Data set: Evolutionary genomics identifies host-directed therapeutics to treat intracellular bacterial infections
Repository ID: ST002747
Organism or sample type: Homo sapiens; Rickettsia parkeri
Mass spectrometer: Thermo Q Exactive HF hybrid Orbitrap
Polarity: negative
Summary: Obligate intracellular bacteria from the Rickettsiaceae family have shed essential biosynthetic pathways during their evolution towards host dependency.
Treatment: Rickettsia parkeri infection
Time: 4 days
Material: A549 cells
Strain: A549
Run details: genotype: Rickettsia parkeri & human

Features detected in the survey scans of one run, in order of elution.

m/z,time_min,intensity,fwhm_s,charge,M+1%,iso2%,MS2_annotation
89.0244,3.94,3.6e7,5,-,-,-,
91.0037,3.94,1.2e7,3,-,-,-,
99.0088,3.94,2.2e6,5,-,-,-,
91.0037,3.98,1.2e7,2,-,-,-,
89.0244,4.01,3.1e7,7,-,-,-,
91.0037,4.02,1.1e7,4,-,-,-,
89.0244,4.10,2.2e7,3,-,-,-,
112.9856,4.12,5.8e6,49,-,-,-,
78.9189,4.12,1.7e6,2,-,-,-,
89.0244,4.15,1.9e7,5,-,-,-,
80.9168,4.16,2.8e6,4,-,-,-,
78.9189,4.19,2.8e6,2,-,-,-,
117.0193,4.20,4.1e6,3,-,-,-,
89.0245,4.22,1.2e7,4,-,-,-,
117.0193,4.23,4.6e6,4,-,-,-,
80.9168,4.23,4.1e6,6,-,-,-,
91.0037,4.25,1.1e7,10,-,-,-,
78.9189,4.25,3.6e6,6,-,-,-,
241.7579,4.26,1.6e6,18,-,-,-,
80.9168,4.33,4.8e6,5,-,-,-,
78.9189,4.35,4.7e6,6,-,-,-,
91.0037,4.36,1.1e7,2,-,-,-,
78.9189,4.39,6.0e6,4,-,-,-,
250.7389,4.39,1.5e6,16,1,3,68,
80.9168,4.40,6.8e6,4,-,-,-,
294.6885,4.40,1.5e6,8,1,3,92,
285.7077,4.40,1.4e6,18,1,3,-,
80.9168,4.42,7.3e6,4,-,-,-,
89.0245,4.43,7.0e6,11,-,-,-,C3H5O3-
78.9189,4.43,5.7e6,7,-,-,-,
91.0037,4.45,1.2e7,7,-,-,-,
91.0037,4.53,1.0e7,3,-,-,-,
61.9883,4.57,1.3e6,3,-,-,-,
61.9883,4.60,1.4e6,1,-,-,-,
91.0037,4.61,1.2e7,5,-,-,-,
89.0245,4.61,5.4e6,3,-,-,-,
197.8079,4.63,1.7e6,14,-,-,-,
195.8109,4.63,1.4e6,14,-,-,-,
91.0037,4.65,1.2e7,3,-,-,-,
171.0662,4.65,8.0e6,7,1,8,1,C8H11O4-
162.8391,4.65,1.4e6,9,-,-,-,
190.9284,4.67,1.8e6,91,-,-,-,
91.0037,4.69,9.2e6,2,-,-,-,
130.0509,4.69,4.0e6,3,-,-,-,C5H8NO3-
61.9882,4.70,1.5e6,13,-,-,-,
91.0037,4.73,1.1e7,3,-,-,-,
160.8420,4.73,1.9e6,15,1,3,92,
130.0509,4.75,6.1e6,4,1,5,-,C5H8NO3-
135.0312,4.75,2.1e6,2,-,-,-,C5H3N4O-
135.0312,4.77,8.4e6,2,-,-,-,C5H3N4O-
112.9856,4.82,4.2e6,4,-,-,-,
130.0509,4.82,2.6e6,3,-,-,-,
306.0579,4.83,4.6e6,14,1,10,2,
135.0312,4.84,1.9e7,4,-,-,-,C5H3N4O-
134.0471,4.84,2.0e6,8,-,-,-,
91.0037,4.85,1.2e7,3,-,-,-,
289.0678,4.91,1.4e7,13,1,10,2,
243.0622,4.91,1.4e7,13,1,10,1,
91.0037,4.91,1.3e7,7,-,-,-,
279.0389,4.91,9.8e6,14,1,10,31,
112.9855,4.91,3.8e6,5,-,-,-,
357.0552,4.91,1.9e6,15,-,-,-,
135.0312,4.92,2.3e7,8,1,5,-,C5H3N4O-
134.0471,4.92,2.2e6,3,1,5,-,
313.0988,4.92,1.9e6,14,1,15,-,
112.9856,4.94,3.7e6,2,-,-,-,
112.9855,4.96,3.4e6,1,-,-,-,
312.0950,4.98,1.7e7,14,-,-,-,
112.9855,4.98,3.6e6,1,-,-,-,
302.0662,4.98,2.3e6,16,1,11,34,
91.0037,5.00,1.1e7,2,-,-,-,
112.9856,5.02,3.6e6,2,-,-,-,
87.0087,5.04,1.4e6,3,-,-,-,
160.8420,5.10,1.5e6,4,1,2,98,
87.0088,5.12,5.4e6,2,-,-,-,
112.9856,5.12,3.6e6,18,-,-,-,
87.0088,5.15,6.7e6,2,-,-,-,
91.0037,5.16,1.2e7,5,-,-,-,
194.1033,5.19,6.4e6,7,1,7,-,
89.0244,5.20,2.4e6,16,-,-,-,
566.3467,5.20,1.7e6,5,1,31,6,LPC 18:1; C26H52NO7P [M+HCOO]-
91.0037,5.22,1.1e7,4,-,-,-,
87.0088,5.31,1.1e7,6,1,3,1,
573.3906,5.32,1.4e6,4,1,27,6,
436.2834,5.33,1.9e6,4,1,23,4,C21H43NO6P-
91.0037,5.35,1.1e7,2,-,-,-,
91.0037,5.37,1.2e7,4,-,-,-,
540.3310,5.37,3.6e6,4,1,27,6,
91.0037,5.42,1.1e7,1,-,-,-,
526.3517,5.43,1.5e6,4,1,26,5,
155.0462,5.45,2.4e6,8,1,6,2,C6H7N2O3-
189.0339,5.46,2.0e7,8,1,6,5,C6H9N2O3S-
379.0753,5.46,2.9e6,6,1,12,8,C12H19N4O6S2-
91.0037,5.48,1.3e7,7,-,-,-,
112.9856,5.48,3.4e6,24,-,-,-,
151.0261,5.54,3.4e6,3,-,-,-,
162.8391,5.54,2.4e6,5,-,-,-,
160.8421,5.56,2.9e6,12,-,-,-,
162.8391,5.56,2.7e6,2,1,2,31,
91.0037,5.58,1.2e7,2,-,-,-,
151.0261,5.61,4.3e6,6,1,6,-,
91.0037,5.61,1.2e7,3,-,-,-,
162.8391,5.62,2.6e6,6,-,-,-,
157.0367,5.62,1.7e6,8,-,-,-,C4H6N4O3 [M-H]-
91.0037,5.65,1.2e7,4,-,-,-,
91.0037,5.71,1.1e7,5,-,-,-,
192.0336,5.71,2.4e6,6,1,6,4,C6H10NO4S-
91.0037,5.80,1.1e7,5,-,-,-,
160.0615,5.80,1.3e6,7,-,-,-,C6H10NO4-
91.0038,5.88,9.8e6,2,-,-,-,
91.0037,5.89,1.1e7,2,-,-,-,
61.9883,5.89,1.3e6,8,-,-,-,
91.0037,5.97,1.2e7,4,-,-,-,
162.8391,5.97,4.3e6,12,-,-,-,
61.9882,5.99,1.3e6,1,-,-,-,
91.0037,6.01,1.2e7,4,-,-,-,
243.1714,6.05,5.0e6,4,1,13,1,C12H23N2O3-
91.0037,6.07,1.2e7,1,-,-,-,
61.9882,6.07,1.3e6,1,-,-,-,
112.9856,6.08,3.1e6,53,-,-,-,
91.0037,6.08,1.3e7,4,-,-,-,
91.0037,6.11,1.1e7,2,-,-,-,
160.8421,6.11,5.0e6,17,-,-,-,
162.8391,6.11,4.7e6,5,1,2,31,
61.9882,6.11,1.3e6,1,-,-,-,
91.0037,6.14,1.2e7,2,-,-,-,
61.9882,6.15,1.3e6,4,-,-,-,
91.0038,6.19,1.0e7,1,-,-,-,
91.0037,6.20,1.2e7,4,-,-,-,
91.0037,6.25,1.0e7,1,-,-,-,
91.0037,6.28,1.2e7,2,-,-,-,
161.0455,6.28,1.5e6,7,1,6,-,C6H9O5-
91.0037,6.29,1.3e7,3,-,-,-,
267.0735,6.31,9.3e6,10,1,11,-,
303.0502,6.31,1.4e6,9,1,13,31,
160.8421,6.36,3.9e6,8,1,2,93,
91.0037,6.40,1.3e7,1,-,-,-,
165.0192,6.40,6.8e6,3,1,8,-,
522.2839,6.40,4.9e6,3,1,26,5,LPS 18:1; C24H46NO9P [M-H]-
231.9316,6.40,2.1e6,19,-,-,-,
524.2995,6.44,7.9e6,3,1,29,5,LPS 18:0; C24H48NO9P [M-H]-
621.3049,6.44,7.2e6,3,1,31,-,LPI 20:3; C29H51O12P [M-H]-
91.0037,6.45,1.3e7,4,-,-,-,
201.0881,6.45,3.2e6,5,1,8,-,C8H13N2O4-
494.2527,6.46,2.3e6,3,1,23,-,
231.0444,6.47,4.9e6,5,1,8,4,C8H11N2O4S-
619.2893,6.47,2.9e6,2,1,34,-,LPI 20:4; C29H49O12P [M-H]-
91.0037,6.48,1.2e7,2,-,-,-,
597.3050,6.48,2.5e6,2,1,28,-,LPI 18:1; C27H51O12P [M-H]-
160.8421,6.50,4.2e6,4,1,2,96,
599.3207,6.53,1.6e7,3,1,30,7,LPI 18:0; C27H53O12P [M-H]-
229.1557,6.53,4.5e6,3,1,11,1,C11H21N2O3-
91.0037,6.55,1.3e7,5,-,-,-,
597.3051,6.55,3.5e6,3,1,30,-,LPI 18:1; C27H51O12P [M-H]-
571.2893,6.58,2.0e6,2,1,28,6,
91.0037,6.62,1.3e7,3,-,-,-,
205.8396,6.62,2.3e6,2,-,-,-,
207.8367,6.62,2.0e6,2,-,-,-,
197.8079,6.63,2.7e7,4,-,-,-,
160.8421,6.63,2.5e7,5,-,-,-,
195.8110,6.63,2.3e7,3,-,-,-,
162.8390,6.63,2.2e7,5,1,2,29,
199.8050,6.63,1.2e7,5,1,2,19,
255.8223,6.63,6.7e6,4,-,-,-,
257.8192,6.63,5.6e6,5,-,-,-,
92.9280,6.63,2.5e6,1,-,-,-,
259.8161,6.63,1.7e6,5,-,-,-,
94.9251,6.63,1.5e6,2,-,-,-,
158.8466,6.63,1.3e6,5,-,-,-,
91.0037,6.64,1.3e7,5,1,3,-,
96.9696,6.64,5.0e6,3,-,-,-,
132.9462,6.64,2.3e6,3,-,-,-,
82.9719,6.69,2.1e6,3,-,-,-,
115.9206,6.71,1.5e6,2,-,-,-,
134.8946,6.72,7.7e6,2,-,-,-,
153.8685,6.72,5.3e6,4,-,-,-,
155.8656,6.72,3.4e6,4,-,-,-,
82.9719,6.72,2.9e6,2,-,-,-,
136.8916,6.72,2.5e6,2,-,-,-,
80.9749,6.74,1.0e7,6,-,-,-,
115.9206,6.74,2.3e6,3,-,-,-,
82.9719,6.75,4.0e6,2,-,-,-,
136.8916,6.75,3.2e6,3,-,-,-,
134.8946,6.78,1.1e7,8,-,-,-,
170.8332,6.79,1.9e6,2,1,5,54,
132.9234,6.79,1.8e6,9,-,-,-,
100.9336,6.79,1.5e6,5,-,-,-,
80.9749,6.80,1.3e7,3,-,-,-,
108.9019,6.82,2.5e7,2,-,-,-,
82.9719,6.82,6.3e6,3,-,-,-,
112.9855,6.83,7.3e6,4,-,-,-,
82.9719,6.86,6.7e6,4,-,-,-,
108.9019,6.87,7.1e7,3,-,-,-,
112.8963,6.87,1.1e7,3,-,-,-,
118.9306,6.88,5.1e6,3,1,2,32,
128.9595,6.88,1.8e6,5,-,-,-,
110.8990,6.89,6.8e7,5,-,-,-,
184.8315,6.89,7.1e6,4,-,-,-,
182.8344,6.89,6.5e6,4,-,-,-,
258.7642,6.89,2.9e6,3,-,-,-,
186.8287,6.89,2.6e6,5,-,-,-,
256.7671,6.89,1.8e6,4,-,-,-,
260.7614,6.89,1.8e6,4,-,-,-,
82.9719,6.93,8.2e6,5,-,-,-,
112.9855,6.96,8.8e6,2,1,2,1,
155.8656,6.96,5.9e6,2,-,-,-,
162.8390,6.96,4.4e7,2,-,-,-,
153.8685,6.96,9.0e6,2,-,-,-,
160.8420,6.97,4.8e7,4,-,-,-,
164.8359,6.97,1.4e7,4,1,2,6,
158.8466,6.97,2.7e6,4,1,5,-,
174.8394,6.97,2.5e6,2,-,-,-,
172.8423,6.97,2.3e6,2,-,-,-,
132.8677,6.97,1.3e6,4,-,-,-,
80.9749,6.98,2.0e7,4,-,-,-,
61.9882,6.98,1.6e6,7,-,-,-,
96.9696,6.98,1.6e6,2,-,-,-,
197.8079,6.99,1.3e8,5,-,-,-,
195.8110,6.99,1.1e8,5,-,-,-,
199.8049,6.99,6.4e7,5,1,2,20,
193.8156,6.99,5.5e6,5,-,-,-,
198.8082,6.99,2.6e6,6,1,13,51,
196.8113,6.99,1.9e6,7,-,-,-,
112.9855,6.99,7.6e6,3,-,-,-,
128.9595,6.99,3.1e6,5,-,-,-,
255.8222,7.06,1.7e7,7,-,-,-,
257.8192,7.06,1.6e7,7,-,-,-,
259.8161,7.06,5.5e6,7,-,-,-,
89.0244,7.06,1.9e6,27,-,-,-,
205.8397,7.10,9.5e6,6,-,-,-,
207.8367,7.10,8.7e6,7,-,-,-,
209.8337,7.10,2.8e6,7,-,-,-,
162.8390,7.11,1.7e7,4,-,-,-,
162.8390,7.15,2.7e7,3,-,-,-,
132.8678,7.16,3.3e6,3,-,-,-,
256.0594,7.19,1.6e6,7,1,8,35,
162.8390,7.25,3.3e7,5,-,-,-,
80.9749,7.25,2.5e6,3,-,-,-,
258.0750,7.28,1.1e7,3,1,8,30,
222.0982,7.28,3.5e6,3,1,8,-,C8H16NO6-
268.1038,7.28,2.1e6,3,-,-,-,C9H18NO8-
132.8678,7.30,5.6e6,9,-,-,-,
136.8629,7.30,1.6e6,16,-,-,-,
91.0037,7.32,1.3e7,21,1,3,-,
162.8390,7.35,3.9e7,8,-,-,-,
164.8360,7.35,1.3e7,16,1,2,11,
132.8678,7.35,5.2e6,4,-,-,-,
134.8652,7.35,4.8e6,16,-,-,-,
158.8467,7.35,2.6e6,16,-,-,-,
190.9284,7.35,1.6e6,19,1,3,-,
187.8609,7.35,1.5e6,8,-,-,-,
231.9316,7.39,1.4e6,4,-,-,-,
215.0328,7.40,1.5e7,1,1,7,31,
256.0594,7.40,3.9e6,1,1,9,31,
179.0561,7.41,2.5e6,2,1,7,-,
112.9855,7.47,2.7e8,3,1,2,-,
452.9229,7.50,1.8e7,11,1,8,3,
520.9102,7.50,1.1e7,11,1,9,3,
102.9568,7.50,4.3e6,6,-,-,-,
104.9537,7.50,1.4e6,8,-,-,-,
112.9855,7.50,3.6e8,5,1,2,1,
248.9605,7.50,6.4e7,13,1,5,2,
316.9478,7.50,4.9e7,13,1,6,2,
180.9729,7.50,4.2e7,13,1,3,1,
384.9354,7.50,2.8e7,12,1,7,2,
588.8979,7.50,7.3e6,11,1,12,4,
656.8856,7.50,4.3e6,15,1,14,4,
724.8733,7.50,2.9e6,15,1,13,-,
792.8609,7.50,1.7e6,23,1,18,-,
112.9814,7.53,2.9e6,8,-,-,-,
112.9622,7.54,3.6e6,3,-,-,-,
113.0081,7.55,6.2e6,4,1,3,-,
112.9855,7.60,3.3e8,23,-,-,-,
113.9888,7.71,5.7e6,2,-,-,-,
113.0078,7.75,5.1e6,2,1,3,-,
112.9649,7.76,3.2e6,2,-,-,-,
113.9888,7.76,7.1e6,2,-,-,-,
112.9818,7.76,3.0e6,7,-,-,-,
112.9811,7.76,2.3e6,12,-,-,-,
112.9630,7.77,4.9e6,3,-,-,-,
113.0071,7.77,4.8e6,4,-,-,-,
112.9638,7.85,5.3e6,3,-,-,-,
112.9625,7.87,4.1e6,3,-,-,-,
112.9809,7.87,2.0e6,5,-,-,-,
181.0717,7.88,4.9e6,10,1,8,-,
113.0077,7.89,4.7e6,6,1,3,-,
112.9818,7.89,2.4e6,5,-,-,-,
112.9649,7.91,2.2e6,3,-,-,-,
91.0037,7.93,1.3e7,14,-,-,-,
237.0916,8.01,1.5e6,3,1,7,5,C8H18N2O4S [M-H]-
135.0299,8.03,3.7e6,4,-,-,-,
135.0299,8.05,7.3e6,1,-,-,-,Threonic acid; C4H8O5 [M-H]-
135.0298,8.08,2.2e7,2,1,4,1,Threonic acid; C4H8O5 [M-H]-
133.0143,8.08,1.0e7,2,-,-,-,C4H5O5-
217.1193,8.08,4.8e6,3,1,10,1,
108.0125,8.08,1.4e6,3,-,-,-,
91.0037,8.08,1.3e7,8,-,-,-,
88.0404,8.08,1.8e6,3,1,4,-,
281.1143,8.08,1.5e6,2,1,13,-,
130.0509,8.09,1.6e6,3,1,5,-,C5H8NO3-
258.1459,8.09,1.4e6,3,1,12,-,
357.1041,8.10,1.2e7,3,1,14,3,C12H21O12-
133.0143,8.10,1.1e7,3,1,4,2,C4H5O5-
91.0592,8.10,5.7e6,3,1,3,-,
203.1038,8.10,3.5e6,3,1,8,3,
311.0985,8.10,1.7e6,3,1,12,4,C11H19O10-
277.9927,8.10,1.5e6,3,1,10,-,
231.9317,8.11,5.4e6,6,-,-,-,
347.0752,8.11,4.1e6,3,1,12,32,
303.0835,8.16,2.6e6,2,1,10,2,spaglumic acid; C11H16N2O8 [M-H]-
135.0299,8.22,1.6e6,1,-,-,-,Threonic acid; C4H8O5 [M-H]-
118.0509,8.23,9.4e6,1,-,-,-,C4H9NO3 [M-H]-
118.0509,8.25,2.4e7,3,1,5,1,C4H9NO3 [M-H]-
170.9910,8.25,3.6e6,3,1,4,-,C4H2F3O4-
135.0299,8.25,2.5e6,4,-,-,-,Threonic acid; C4H8O5 [M-H]-
186.0383,8.25,1.5e6,4,1,5,-,
259.0911,8.25,1.4e6,3,1,8,-,
133.0142,8.26,1.4e7,6,-,-,-,Malic acid; C4H6O5 [M-H]-
91.0037,8.26,1.2e7,3,-,-,-,
347.0752,8.27,1.8e6,3,1,15,32,
289.0679,8.27,1.3e6,3,1,11,-,
91.0037,8.28,1.3e7,3,-,-,-,
110.9852,8.28,3.5e6,9,1,1,-,CH4O4P-
245.1143,8.30,3.0e6,3,1,11,-,
231.0986,8.33,4.3e6,3,1,8,1,C9H15N2O5-
133.0142,8.36,1.3e7,2,-,-,-,Malic acid; C4H6O5 [M-H]-
203.1038,8.37,3.0e6,3,1,8,1,
177.0339,8.37,1.2e7,6,1,5,4,
213.0106,8.37,1.4e6,5,1,6,35,C5H10N2O3S [M+Cl]-
133.0142,8.39,1.5e7,3,1,4,1,C4H5O5-
231.9317,8.39,7.6e6,16,-,-,-,
91.0037,8.39,1.3e7,5,-,-,-,
418.1124,8.41,4.6e6,3,1,16,29,C14H25ClNO11-
428.1411,8.42,3.6e6,3,1,17,4,
193.0353,8.53,1.6e6,6,1,7,-,C6H9O7-
172.0889,8.54,1.7e7,3,1,5,4,
171.0826,8.54,1.3e6,3,-,-,-,
150.0931,8.57,5.0e7,1,1,9,1,
133.0142,8.57,1.0e7,2,-,-,-,C4H5O5-
149.0869,8.57,5.9e6,2,-,-,-,
229.0829,8.57,1.8e6,3,1,9,-,
145.0618,8.58,3.3e7,3,1,5,1,
296.1624,8.58,1.9e6,3,1,11,-,
248.0702,8.58,1.4e6,4,1,5,-,
230.1146,8.58,1.3e6,3,1,10,-,C9H16N3O4-
150.0931,8.59,8.7e7,3,1,5,1,
195.0510,8.59,2.9e6,4,1,7,-,C6H12O7 [M-H]-
301.1938,8.59,2.7e6,3,1,12,2,
165.0404,8.59,1.4e6,11,-,-,-,
245.0431,8.60,3.9e6,3,1,6,1,C6H14O8P-
407.1961,8.61,1.4e6,3,1,13,-,
302.1010,8.61,8.8e6,3,1,10,2,C9H21NO8P-
242.0799,8.61,1.3e6,3,1,6,-,C7H17NO6P-
91.0037,8.64,1.4e7,12,-,-,-,
107.0541,8.64,4.7e6,2,1,3,-,
320.0623,8.65,1.0e8,3,1,13,2,C11H14NO10-
302.0518,8.65,1.5e7,3,1,13,2,C11H12NO9-
641.1326,8.65,6.4e6,2,1,27,7,
104.0353,8.65,6.1e6,3,1,2,-,
418.0395,8.65,3.1e6,4,1,13,4,
240.0514,8.65,2.1e6,3,1,12,-,
342.0442,8.65,1.8e6,5,1,12,3,C11H13NNaO10-
133.0142,8.68,4.0e6,2,-,-,-,C4H5O5-
490.0606,8.68,1.0e7,6,1,16,4,C14H21NO16P-
131.0462,8.72,5.7e6,3,1,4,1,
96.9697,8.73,1.0e7,2,-,-,-,
138.9848,8.73,7.9e6,3,1,3,-,
338.9887,8.73,4.1e6,6,1,8,2,C6H13O12P2-
319.0627,8.75,1.6e6,4,-,-,-,
149.0645,8.76,3.4e7,4,1,1,1,
150.0678,8.76,1.9e6,4,-,-,-,
151.0771,8.76,1.8e6,4,1,6,-,
146.0458,8.77,1.1e8,4,1,5,1,C5H8NO4-
128.0352,8.77,5.0e6,4,1,1,-,
102.0560,8.77,4.7e6,2,1,4,-,
148.0583,8.77,1.5e6,3,-,-,-,
168.9906,8.77,1.6e7,6,1,3,-,
96.9696,8.77,1.3e7,5,-,-,-,
133.0142,8.77,9.5e6,8,-,-,-,C4H5O5-
316.0438,8.77,5.3e6,4,1,9,2,C8H15NO10P-
244.0227,8.77,1.9e6,5,1,6,-,C5H11NO8P-
191.0197,8.79,4.3e6,34,1,7,-,C6H8O7 [M-H]-
131.0824,8.79,1.8e6,2,-,-,-,
174.0883,8.81,6.8e6,4,1,6,-,C6H12N3O3-
96.9696,8.84,9.1e6,13,-,-,-,
225.0616,8.84,1.8e7,3,1,7,2,
215.0328,8.84,5.3e6,4,1,6,30,
179.0560,8.84,2.0e6,4,1,7,-,
195.0510,8.85,1.3e7,10,1,6,1,
365.0490,8.85,1.5e6,11,1,10,4,C9H18O13P-
214.0486,8.86,6.3e6,4,1,5,-,C5H13NO6P-
133.0142,8.86,5.6e6,5,-,-,-,C4H5O5-
308.0988,8.91,4.1e6,5,1,12,2,
217.0829,8.91,1.8e6,3,1,9,-,
378.0979,8.93,2.9e6,3,1,14,3,
133.0142,8.99,4.3e6,5,-,-,-,C4H5O5-
171.0063,9.00,5.4e6,4,1,3,-,
478.0904,9.03,1.6e6,3,1,16,-,
306.0765,9.04,1.3e8,2,1,11,4,
613.1607,9.04,5.9e6,2,1,26,10,
